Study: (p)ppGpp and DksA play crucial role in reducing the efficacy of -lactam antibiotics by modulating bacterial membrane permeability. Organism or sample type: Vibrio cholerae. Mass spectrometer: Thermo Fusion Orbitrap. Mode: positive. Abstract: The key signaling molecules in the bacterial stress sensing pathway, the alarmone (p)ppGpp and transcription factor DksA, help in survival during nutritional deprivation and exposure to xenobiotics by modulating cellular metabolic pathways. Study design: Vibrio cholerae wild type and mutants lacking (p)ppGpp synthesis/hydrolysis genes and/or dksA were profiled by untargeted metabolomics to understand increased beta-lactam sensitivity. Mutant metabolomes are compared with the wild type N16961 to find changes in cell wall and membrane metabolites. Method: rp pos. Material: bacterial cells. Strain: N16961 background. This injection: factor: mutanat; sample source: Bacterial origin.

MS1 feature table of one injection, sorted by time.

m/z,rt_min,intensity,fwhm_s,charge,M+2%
419.2558,11.51,1.8e4,9,-,-
565.4824,11.51,1.5e4,27,-,-
581.9039,11.51,1.4e4,7,-,-
559.8916,11.51,1.3e4,7,-,-
698.5005,11.51,9.1e3,7,-,-
411.1879,11.51,8.1e3,9,-,-
427.2516,11.54,4.8e4,11,-,-
475.2820,11.54,4.2e4,9,-,-
342.7263,11.54,2.5e4,9,2,-
339.2895,11.54,2.2e4,7,-,-
289.2737,11.54,1.1e4,46,-,-
734.4708,11.54,1.0e4,21,-,-
155.0679,11.54,1.0e4,26,-,-
740.5368,11.54,9.5e3,7,-,-
144.1383,11.54,8.5e3,23,-,-
105.0397,11.54,8.0e3,23,-,-
582.5091,11.57,4.0e4,16,1,-
722.4878,11.57,3.7e4,7,2,-
724.9772,11.57,2.6e4,7,2,-
565.5670,11.57,2.4e4,42,-,-
120.9808,11.57,1.8e4,11,-,-
640.6240,11.57,1.6e4,19,-,-
774.4576,11.57,1.6e4,21,-,-
774.5277,11.57,1.3e4,14,-,-
403.7378,11.57,1.2e4,21,-,-
234.0972,11.57,1.2e4,28,-,-
310.2071,11.57,1.2e4,28,-,-
370.7578,11.57,1.1e4,9,-,-
162.9736,11.57,1.1e4,16,-,-
746.4991,11.57,1.1e4,21,-,-
117.9893,11.57,9.2e3,16,-,-
120.0198,11.57,8.4e3,25,-,-
591.4962,11.60,4.6e4,11,1,-
587.4647,11.60,4.1e4,18,1,-
764.5437,11.60,3.7e4,28,-,-
586.5407,11.60,2.9e4,12,-,-
275.2370,11.60,2.5e4,18,-,-
447.3464,11.60,1.5e4,11,-,-
148.9758,11.60,1.3e4,14,-,-
772.5182,11.60,1.2e4,26,-,-
361.3270,11.60,1.1e4,12,-,-
121.0165,11.60,9.1e3,25,-,-
515.8537,11.63,4.0e4,14,2,-
615.4962,11.63,2.3e4,19,-,-
587.5471,11.63,2.1e4,21,-,-
547.4584,11.66,4.6e4,9,-,-
673.4803,11.66,4.6e4,25,1,-
678.5068,11.66,4.6e4,23,1,-
530.4317,11.66,4.0e4,7,-,-
694.5169,11.66,4.0e4,9,-,-
903.1244,11.66,3.4e4,10,2,-
663.4542,11.66,3.1e4,19,1,-
704.4861,11.66,2.5e4,14,1,-
420.3316,11.66,2.4e4,7,-,-
888.6312,11.66,2.0e4,9,-,-
775.5486,11.66,1.9e4,25,-,-
404.3141,11.66,1.7e4,9,-,-
69.0700,11.66,1.5e4,158,-,-
716.0009,11.68,4.3e4,7,-,-
687.0188,11.68,4.1e4,7,2,-
717.0039,11.68,3.5e4,9,-,-
749.5341,11.68,3.4e4,23,1,-
418.3530,11.68,3.1e4,9,-,-
552.5072,11.68,2.8e4,28,-,-
458.2329,11.68,2.8e4,9,-,-
603.5347,11.68,2.8e4,21,-,-
661.4809,11.68,2.6e4,14,-,-
685.4358,11.68,2.3e4,18,-,-
761.4882,11.68,2.3e4,18,-,-
887.6263,11.68,2.2e4,9,-,-
703.4944,11.68,2.2e4,7,-,-
257.2476,11.68,2.1e4,7,-,-
382.3320,11.68,1.7e4,9,-,-
771.5746,11.68,1.4e4,7,-,-
102.0995,11.68,1.4e4,73,-,-
566.5704,11.68,1.2e4,20,-,-
613.5964,11.68,8.1e3,16,-,-
435.2051,11.71,4.6e4,9,-,-
441.2003,11.71,3.1e4,9,-,-
304.2612,11.71,3.1e4,7,-,-
430.2013,11.71,2.8e4,9,-,-
762.5043,11.71,2.6e4,9,-,-
515.2631,11.71,2.4e4,9,-,-
354.3370,11.71,1.7e4,7,-,-
245.0508,11.71,1.4e4,53,-,-
419.2294,11.74,4.4e4,10,-,-
421.2536,11.74,3.6e4,10,-,-
534.8883,11.74,3.2e4,10,2,-
559.2888,11.74,3.0e4,10,-,-
443.1987,11.74,3.0e4,7,-,-
900.6352,11.74,2.7e4,9,2,-
466.3504,11.74,2.7e4,10,-,-
411.2251,11.74,2.7e4,10,-,-
429.2403,11.74,2.2e4,7,-,-
493.2807,11.74,2.1e4,10,-,-
493.2508,11.74,2.1e4,10,-,-
287.2369,11.74,1.9e4,16,-,-
399.3472,11.74,1.1e4,21,-,-
477.2927,11.74,1.0e4,11,-,-
421.3288,11.74,9.9e3,7,-,-
270.2792,11.77,4.7e4,14,-,-
584.4733,11.77,4.5e4,9,1,-
628.4994,11.77,2.9e4,9,-,-
523.4205,11.77,2.2e4,9,-,-
672.5259,11.77,1.9e4,11,-,-
163.0390,11.77,1.1e4,60,-,-
589.4808,11.77,1.1e4,9,-,-
233.1149,11.77,1.0e4,23,-,-
556.5299,11.80,4.8e4,19,1,-
413.3239,11.80,4.3e4,9,-,-
545.4028,11.80,3.6e4,11,-,-
408.3685,11.80,3.3e4,9,-,-
589.4288,11.80,3.1e4,9,-,-
391.3418,11.80,2.7e4,12,-,-
479.3943,11.80,2.4e4,11,-,-
369.2977,11.80,1.9e4,11,-,-
765.5469,11.80,1.6e4,28,-,-
379.7348,11.80,1.5e4,12,-,-
567.4467,11.80,1.4e4,11,-,-
340.3575,11.80,1.1e4,11,-,-
388.3421,11.80,9.1e3,7,-,-
800.4750,11.83,4.1e4,14,1,18
760.4859,11.83,3.6e4,14,-,-
737.9851,11.83,3.3e4,9,1,-
385.7247,11.83,3.2e4,14,-,-
715.4525,11.83,3.1e4,18,-,-
693.4701,11.83,2.6e4,28,1,-
356.7418,11.83,2.4e4,11,-,-
722.4879,11.83,2.4e4,7,2,-
745.4893,11.83,2.2e4,12,-,-
392.7620,11.83,1.7e4,12,-,-
370.7584,11.83,1.5e4,7,2,-
415.1826,11.83,1.2e4,14,-,-
784.4977,11.83,1.2e4,11,-,-
422.2042,11.83,1.1e4,12,-,-
647.4647,11.83,1.1e4,30,-,-
693.5269,11.83,9.2e3,16,-,-
785.4635,11.86,2.9e4,14,1,-
741.5247,11.86,2.5e4,12,-,-
790.4464,11.86,2.4e4,11,1,-
603.3151,11.86,2.3e4,11,-,-
485.8429,11.86,2.0e4,12,-,-
754.4792,11.86,1.9e4,12,1,-
805.4535,11.86,1.7e4,12,-,-
731.4166,11.86,1.3e4,11,-,-
391.7540,11.86,1.2e4,11,-,-
416.7455,11.86,1.2e4,11,-,-
553.3692,11.86,1.1e4,12,-,-
774.4587,11.86,1.0e4,11,-,-
233.0769,11.86,1.0e4,11,-,-
335.1653,11.86,1.0e4,20,-,-
791.4802,11.86,9.8e3,11,-,-
734.4707,11.86,9.2e3,11,-,-
902.5156,11.86,9.1e3,14,-,-
152.9693,11.89,1.9e4,174,-,-
168.9803,11.89,1.9e4,83,-,-
419.7148,11.89,1.6e4,11,-,-
136.0044,11.89,1.5e4,36,-,-
817.4663,11.89,1.4e4,12,-,-
217.0384,11.89,8.5e3,36,-,-
134.0380,11.89,7.6e3,46,-,-
166.9849,11.92,5.0e4,37,-,-
765.4651,11.92,2.8e4,14,1,-
310.2070,11.92,2.0e4,71,-,-
144.9809,11.92,1.9e4,32,-,-
151.0452,11.92,1.7e4,36,-,-
103.0068,11.92,1.6e4,14,-,-
180.9842,11.92,1.6e4,23,-,-
647.3412,11.92,1.3e4,11,-,-
429.1985,11.92,9.2e3,11,-,-
175.9853,11.92,9.0e3,27,-,-
154.9647,11.92,8.0e3,30,-,-
183.1000,11.92,6.7e3,43,-,-
120.9809,11.95,5.0e4,36,-,-
162.9737,11.95,4.1e4,25,-,-
135.0322,11.95,3.4e4,58,-,-
255.0588,11.95,3.0e4,39,-,-
393.2976,11.95,2.3e4,21,-,-
357.1471,11.95,1.4e4,14,-,-
120.0198,11.95,1.4e4,37,-,-
138.9894,11.95,1.4e4,30,-,-
524.3713,11.95,9.5e3,9,-,-
197.1148,11.95,7.7e3,50,-,-
157.0836,11.98,2.8e4,81,-,-
177.0071,11.98,2.2e4,30,-,-
234.0972,11.98,1.4e4,71,-,-
206.1024,11.98,9.3e3,62,-,-
246.9439,11.98,9.1e3,21,-,-
197.0178,11.98,8.7e3,18,-,-
443.2681,11.98,7.9e3,21,-,-
175.0359,11.98,7.6e3,36,-,-
432.2383,11.98,6.4e3,14,-,-
88.9911,12.01,3.5e4,37,-,-
125.9863,12.01,3.4e4,37,-,-
359.2105,12.01,2.5e4,37,-,-
330.3367,12.01,2.4e4,23,-,-
153.0071,12.01,1.6e4,34,-,-
71.9520,12.01,1.5e4,32,-,-
345.1949,12.01,1.5e4,37,-,-
143.9969,12.01,1.4e4,25,-,-
105.0398,12.01,1.3e4,41,-,-
153.0051,12.01,1.2e4,36,-,-
121.0174,12.01,1.2e4,23,-,-
88.9527,12.01,1.1e4,30,-,-
131.9615,12.01,1.0e4,32,-,-
437.1936,12.01,1.0e4,23,-,-
194.9998,12.01,9.7e3,21,-,-
257.1360,12.01,9.6e3,46,-,-
317.1273,12.01,9.3e3,32,-,-
398.2416,12.01,9.1e3,18,-,-
131.0016,12.01,9.1e3,34,-,-
271.0327,12.01,8.7e3,25,-,-
358.3681,12.01,8.4e3,14,-,-
137.0296,12.01,7.3e3,64,-,-
207.0628,12.01,6.5e3,23,-,-
313.1987,12.01,6.3e3,75,-,-
449.3603,12.01,6.0e3,14,-,-
142.0350,12.01,5.9e3,16,-,-
142.9494,12.04,4.0e4,32,1,61
103.9782,12.04,3.9e4,36,-,-
120.9788,12.04,2.7e4,36,-,-
129.0303,12.04,2.6e4,44,-,-
174.9756,12.04,2.2e4,32,-,-
482.3242,12.04,2.1e4,14,-,-
103.0068,12.04,1.6e4,7,-,-
167.0227,12.04,1.6e4,30,-,-
158.0125,12.04,1.4e4,32,-,-
299.1983,12.04,1.3e4,44,-,-
181.0020,12.04,1.1e4,32,-,-
121.9887,12.04,9.3e3,34,-,-
166.0023,12.04,9.1e3,21,-,-
241.2048,12.04,8.4e3,14,-,-
325.1352,12.04,7.8e3,32,-,-
152.9472,12.04,7.7e3,16,-,-
263.9340,12.04,7.5e3,18,-,-
252.9612,12.04,6.1e3,20,-,-
212.0530,12.04,5.2e3,21,-,-
301.1411,12.07,4.5e4,62,1,-
148.9758,12.07,4.1e4,32,-,-
158.9630,12.07,3.0e4,32,-,-
70.9806,12.07,2.2e4,34,-,-
176.9744,12.07,1.6e4,32,-,-
240.1651,12.07,1.5e4,76,-,-
301.1326,12.07,1.2e4,32,-,-
199.0941,12.07,1.0e4,36,-,-
219.0540,12.07,9.6e3,30,-,-
256.0791,12.07,8.3e3,37,-,-
236.9150,12.07,7.3e3,21,-,-
457.2715,12.07,5.9e3,32,-,-
295.2245,12.07,5.2e3,9,-,-
175.0278,12.07,5.1e3,11,-,-
184.0581,12.10,4.3e4,36,-,-
441.2976,12.10,4.2e4,58,1,-
172.9787,12.10,3.7e4,32,-,-
285.1911,12.10,2.1e4,55,-,-
162.9588,12.10,1.3e4,32,-,-
452.2773,12.10,1.1e4,25,-,-
247.0854,12.10,8.3e3,18,-,-
203.0591,12.10,6.9e3,60,-,-
318.1589,12.10,5.5e3,23,-,-
224.9663,12.10,5.3e3,18,-,-
90.9768,12.10,4.3e3,28,-,-
140.0319,12.13,1.6e4,34,-,-
277.0959,12.13,1.3e4,39,-,-
256.1600,12.13,1.2e4,90,-,-
193.1199,12.13,1.1e4,32,-,-
325.1776,12.13,9.8e3,41,-,-
160.9600,12.16,1.8e4,30,-,-
80.9480,12.16,1.2e4,55,-,-
302.3054,12.16,1.0e4,23,-,-
274.2741,12.16,8.5e3,27,-,-
303.2016,12.16,6.2e3,11,-,-
277.2139,12.16,5.5e3,32,-,-
141.0139,12.18,4.3e4,37,-,-
123.0033,12.18,2.8e4,35,-,-
107.9669,12.18,1.4e4,50,-,-
103.0068,12.18,1.4e4,16,-,-
255.1357,12.18,8.1e3,37,-,-
81.0172,12.18,8.1e3,30,-,-
117.1023,12.18,5.1e3,9,-,-
313.2140,12.21,1.9e4,46,-,-
167.1066,12.21,1.3e4,28,-,-
207.1592,12.21,5.6e3,20,-,-
216.1288,12.21,5.6e3,46,-,-
214.0897,12.21,5.2e3,12,-,-
315.1566,12.21,4.3e3,21,-,-
255.1721,12.24,2.6e4,48,-,-
136.9896,12.24,1.8e4,82,-,-
159.9823,12.24,1.2e4,51,-,-
219.0276,12.24,1.0e4,34,-,-
237.1824,12.24,1.0e4,39,-,-
277.2650,12.24,9.7e3,43,-,-
311.2557,12.24,6.7e3,55,-,-
187.0014,12.24,5.6e3,20,-,-
205.1222,12.24,4.3e3,35,-,-
136.0757,12.24,3.3e3,12,-,-
113.0190,12.27,1.6e4,41,-,-
225.1823,12.27,1.3e4,62,-,-
207.1356,12.27,5.8e3,30,-,-
226.1591,12.27,5.7e3,71,-,-
137.0767,12.27,5.6e3,48,-,-
241.2049,12.30,7.3e3,12,-,-
469.0992,12.30,7.2e3,69,-,-
273.2061,12.30,6.7e3,107,-,-
238.0790,12.30,5.0e3,12,-,-
205.0119,12.33,1.7e4,48,-,-
299.2469,12.33,6.5e3,20,-,-
175.9884,12.36,6.0e3,37,-,-
549.0784,12.36,5.5e3,11,-,-
172.9787,12.39,1.7e4,11,-,-
139.0546,12.39,1.2e4,39,-,-
192.0085,12.39,6.8e3,44,-,-
355.2821,12.39,5.0e3,12,-,-
141.0659,12.39,4.4e3,20,-,-
295.2245,12.39,4.4e3,18,-,-
280.0967,12.39,4.1e3,27,-,-
241.2046,12.42,6.7e3,9,-,-
237.1461,12.42,4.6e3,18,-,-
201.1122,12.42,4.4e3,18,-,-
181.0838,12.45,5.1e3,44,-,-
142.0350,12.45,4.9e3,34,-,-
257.2111,12.45,4.6e3,41,-,-
148.9757,12.48,2.7e4,9,-,-
167.1066,12.48,1.4e4,20,-,-
213.0006,12.48,8.7e3,66,-,-
203.1431,12.48,5.7e3,64,-,-
199.9845,12.48,3.8e3,32,-,-
217.0319,12.51,1.0e4,58,-,-
231.0112,12.51,5.6e3,48,-,-
187.0965,12.51,4.9e3,57,-,-
126.0423,12.51,4.5e3,19,-,-
265.2163,12.51,4.0e3,12,-,-
231.1592,12.51,3.7e3,23,-,-
234.9462,12.54,8.1e3,21,-,-
250.2014,12.54,5.7e3,30,-,-
118.0500,12.54,5.3e3,14,-,-
270.2509,12.54,4.7e3,32,-,-
181.0496,12.54,4.1e3,30,-,-
133.9608,12.54,3.9e3,25,-,-
150.0059,12.57,1.4e4,46,-,-
95.0605,12.57,4.0e3,28,-,-
173.1536,12.57,3.4e3,18,-,-
149.9974,12.60,1.6e4,71,-,-
295.0093,12.60,5.2e3,18,-,-
195.1005,12.60,4.9e3,34,-,-
143.9590,12.60,3.8e3,14,-,-
305.2517,12.60,3.7e3,16,-,-
148.9758,12.63,3.0e4,12,-,-
135.0233,12.63,2.8e4,61,-,-
168.0080,12.63,9.7e3,73,-,-
129.0542,12.63,5.3e3,14,-,-
203.1067,12.63,5.1e3,30,-,-
241.2049,12.66,8.9e3,16,-,-
196.0029,12.66,8.8e3,82,-,-
305.1904,12.66,7.3e3,46,-,-
117.1023,12.66,4.9e3,14,-,-
262.9830,12.69,5.3e3,55,-,-
267.1956,12.69,5.1e3,21,-,-
172.1413,12.69,4.0e3,19,-,-
138.0546,12.69,3.5e3,14,-,-
521.1358,12.72,3.9e3,7,-,-
355.2822,12.72,3.7e3,11,-,-
243.1955,12.75,5.1e3,37,-,-
185.0057,12.78,1.2e4,48,-,-
479.1433,12.78,8.2e3,53,-,-
206.0668,12.78,5.0e3,14,-,-
216.9955,12.78,4.5e3,21,-,-
193.1223,12.78,4.3e3,37,-,-
239.0890,12.81,3.3e3,14,-,-
160.0969,12.84,5.3e3,41,-,-
247.1121,12.84,5.0e3,23,-,-
131.9505,12.84,4.8e3,21,-,-
310.3106,12.84,3.4e3,16,-,-
107.0285,12.86,7.3e3,76,-,-
241.2045,12.86,6.0e3,12,-,-
348.3109,12.86,4.4e3,50,-,-
242.2196,12.89,5.8e3,46,-,-
259.1905,12.89,4.1e3,12,-,-
167.1066,12.92,1.3e4,16,-,-
129.0545,12.92,5.4e3,18,-,-
203.1278,12.92,4.9e3,66,-,-
139.1393,12.95,5.0e3,50,-,-
307.1123,12.95,4.5e3,16,-,-
428.3817,12.95,4.3e3,19,-,-
218.1833,12.95,4.0e3,9,-,-
289.2374,12.95,3.9e3,16,-,-
151.9746,12.98,6.0e3,64,-,-
173.9616,12.98,5.3e3,14,-,-
201.1122,12.98,3.8e3,11,-,-
165.0910,13.01,1.7e4,25,-,-
149.0962,13.01,5.5e3,41,-,-
197.1163,13.01,4.7e3,60,-,-
115.0387,13.04,8.3e3,18,-,-
251.2007,13.04,5.2e3,87,-,-
172.1413,13.04,4.8e3,29,-,-
252.1887,13.04,4.5e3,11,-,-
223.0966,13.04,4.1e3,18,-,-
597.6784,13.07,6.7e3,59,2,-
133.9662,13.07,4.0e3,21,-,-
203.1067,13.10,5.2e3,41,-,-
